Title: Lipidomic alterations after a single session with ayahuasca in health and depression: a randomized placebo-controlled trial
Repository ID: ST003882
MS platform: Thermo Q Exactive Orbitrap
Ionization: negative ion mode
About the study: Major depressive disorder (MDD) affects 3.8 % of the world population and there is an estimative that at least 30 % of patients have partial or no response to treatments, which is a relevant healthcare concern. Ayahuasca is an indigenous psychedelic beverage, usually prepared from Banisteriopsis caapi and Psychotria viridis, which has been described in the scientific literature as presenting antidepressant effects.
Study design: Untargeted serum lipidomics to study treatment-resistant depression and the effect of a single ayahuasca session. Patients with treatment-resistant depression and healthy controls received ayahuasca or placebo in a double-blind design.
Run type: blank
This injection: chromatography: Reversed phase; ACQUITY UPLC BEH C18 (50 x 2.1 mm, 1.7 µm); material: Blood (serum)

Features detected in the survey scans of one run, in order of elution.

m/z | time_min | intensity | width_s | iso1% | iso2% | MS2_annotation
348.9026 | 0.15 | 7.5e5 | 8 | 19 | 17 |
252.9149 | 0.17 | 4.0e5 | 6 | - | - |
133.0142 | 0.18 | 5.5e5 | 14 | - | - | Malic acid, C4H6O5 [M-H]-
288.9157 | 0.24 | 4.4e5 | 6 | - | - |
134.8651 | 0.26 | 3.6e5 | 16 | - | - |
424.8562 | 0.37 | 5.1e5 | 20 | - | - |
235.9535 | 0.38 | 2.7e6 | 23 | - | - |
155.0017 | 0.39 | 8.9e6 | 36 | - | - | C3H7O5S-
414.8710 | 0.39 | 3.9e5 | 17 | - | - |
347.8782 | 0.41 | 3.5e5 | 19 | - | - |
295.9203 | 0.44 | 4.3e5 | 17 | - | - |
313.9310 | 0.46 | 6.1e6 | 17 | - | - |
391.9083 | 0.46 | 2.1e6 | 17 | - | - |
315.9274 | 0.46 | 6.4e5 | 24 | - | - |
469.8854 | 0.46 | 6.2e5 | 17 | - | - |
434.8612 | 0.50 | 5.3e5 | 31 | - | - |
392.9068 | 0.52 | 5.2e5 | 25 | - | - |
373.8975 | 0.53 | 4.5e5 | 19 | - | - |
355.9779 | 0.56 | 5.5e5 | 29 | - | - |
380.0327 | 0.58 | 5.8e5 | 22 | 27 | 15 |
282.9482 | 0.76 | 3.8e5 | 6 | - | - |
178.9632 | 0.76 | 3.7e5 | 6 | - | - |
200.9451 | 0.77 | 8.8e5 | 6 | - | - |
141.0112 | 0.79 | 4.0e5 | 8 | - | - |
141.0117 | 0.84 | 3.9e5 | 8 | - | - |
387.0262 | 0.85 | 7.3e5 | 26 | 12 | - |
141.0227 | 0.86 | 4.7e5 | 140 | - | - |
146.9659 | 0.88 | 1.9e7 | 444 | 0 | - |
141.0170 | 0.90 | 6.6e7 | 158 | 4 | - |
223.0200 | 0.90 | 3.3e6 | 45 | 6 | - |
127.0013 | 0.90 | 2.1e6 | 115 | 4 | - |
305.0233 | 0.90 | 1.8e6 | 36 | 10 | - |
116.9725 | 0.92 | 4.3e5 | 152 | - | - |
155.0017 | 0.96 | 8.3e6 | 21 | - | - | C3H7O5S-
141.0531 | 0.96 | 5.5e5 | 31 | - | - |
414.8870 | 0.96 | 4.1e5 | 115 | 25 | - |
254.9611 | 0.97 | 2.1e6 | 93 | - | - |
314.9283 | 0.97 | 1.3e6 | 176 | - | - |
374.8945 | 0.97 | 7.5e5 | 180 | - | - |
336.9641 | 0.97 | 4.7e5 | 40 | 14 | - |
396.9307 | 1.01 | 5.5e5 | 79 | - | - |
186.9736 | 1.04 | 3.6e5 | 4 | - | - |
141.0122 | 1.09 | 3.8e5 | 3 | - | - |
167.9317 | 1.20 | 3.1e6 | 40 | - | - |
141.0112 | 1.20 | 3.6e5 | 15 | - | - |
141.0116 | 1.27 | 3.7e5 | 19 | - | - |
142.0202 | 1.38 | 2.3e6 | 5 | - | - |
156.9908 | 1.41 | 4.6e6 | 21 | 4 | 7 |
141.0119 | 1.45 | 3.6e5 | 18 | - | - |
155.0017 | 1.64 | 8.6e6 | 420 | - | - | C3H7O5S-
143.1077 | 1.75 | 1.2e6 | 29 | - | - | C8H15O2-
284.2676 | 2.34 | 9.0e5 | 3 | 9 | - |
143.1077 | 2.50 | 1.2e6 | 21 | - | - | C8H15O2-
209.9690 | 2.53 | 4.6e5 | 441 | - | - |
142.0202 | 2.59 | 1.8e6 | 30 | - | - |
143.1077 | 2.84 | 1.2e6 | 6 | - | - | C8H15O2-
370.8687 | 2.88 | 7.6e5 | 174 | - | - |
127.0013 | 2.91 | 1.3e6 | 21 | - | - |
142.0202 | 2.93 | 1.8e6 | 5 | - | - |
143.1077 | 2.94 | 1.2e6 | 5 | - | - |
142.0205 | 3.10 | 1.7e6 | 4 | - | - |
169.9288 | 3.17 | 1.0e6 | 437 | - | - |
300.0095 | 3.27 | 5.2e5 | 62 | - | - |
456.9955 | 3.32 | 8.5e5 | 39 | - | - |
216.9921 | 3.35 | 5.3e5 | 57 | - | - |
256.9459 | 3.37 | 3.9e5 | 30 | - | - |
217.0118 | 3.37 | 3.6e5 | 36 | - | - |
201.0255 | 3.38 | 2.4e7 | 26 | 11 | 13 |
283.0287 | 3.38 | 2.3e6 | 23 | 15 | 16 |
359.0148 | 3.38 | 2.1e6 | 16 | - | - |
220.9959 | 3.38 | 1.4e6 | 74 | 9 | - |
187.0098 | 3.38 | 1.0e6 | 20 | 12 | 16 |
238.9895 | 3.38 | 6.0e5 | 25 | - | - |
255.9487 | 3.38 | 3.9e5 | 27 | - | - |
237.9924 | 3.39 | 6.0e5 | 21 | 14 | - |
394.9813 | 3.39 | 3.7e5 | 14 | 29 | 33 |
236.9922 | 3.41 | 3.8e6 | 22 | - | - |
254.9487 | 3.41 | 2.1e6 | 26 | - | - |
288.9091 | 3.41 | 9.1e5 | 357 | - | - |
218.0063 | 3.42 | 4.6e6 | 79 | - | - |
374.9922 | 3.42 | 2.9e6 | 34 | 11 | - |
313.9310 | 3.42 | 2.5e6 | 257 | - | - |
217.0140 | 3.42 | 4.6e5 | 97 | - | - |
270.9262 | 3.43 | 5.6e5 | 57 | - | - |
360.0167 | 3.43 | 4.7e5 | 18 | - | - |
218.9992 | 3.43 | 4.2e5 | 66 | - | - |
343.0371 | 3.43 | 3.5e5 | 13 | 30 | 32 |
219.0070 | 3.46 | 7.7e5 | 60 | 10 | - |
217.0390 | 3.46 | 6.1e5 | 53 | 9 | - |
441.0179 | 3.46 | 3.6e5 | 21 | 31 | - |
216.9942 | 3.47 | 4.1e5 | 43 | - | - |
352.9291 | 3.49 | 5.2e5 | 91 | - | - |
286.9121 | 3.50 | 2.2e6 | 357 | - | - |
391.9083 | 3.50 | 9.2e5 | 171 | - | - |
364.8891 | 3.50 | 6.4e5 | 178 | - | - |
346.8786 | 3.50 | 3.9e5 | 172 | - | - |
287.9115 | 3.66 | 3.9e5 | 173 | - | - |
167.9317 | 4.15 | 3.4e6 | 398 | - | - |
143.1077 | 4.55 | 1.4e6 | 105 | - | - | C8H15O2-
142.0202 | 4.67 | 1.6e6 | 4 | - | - |
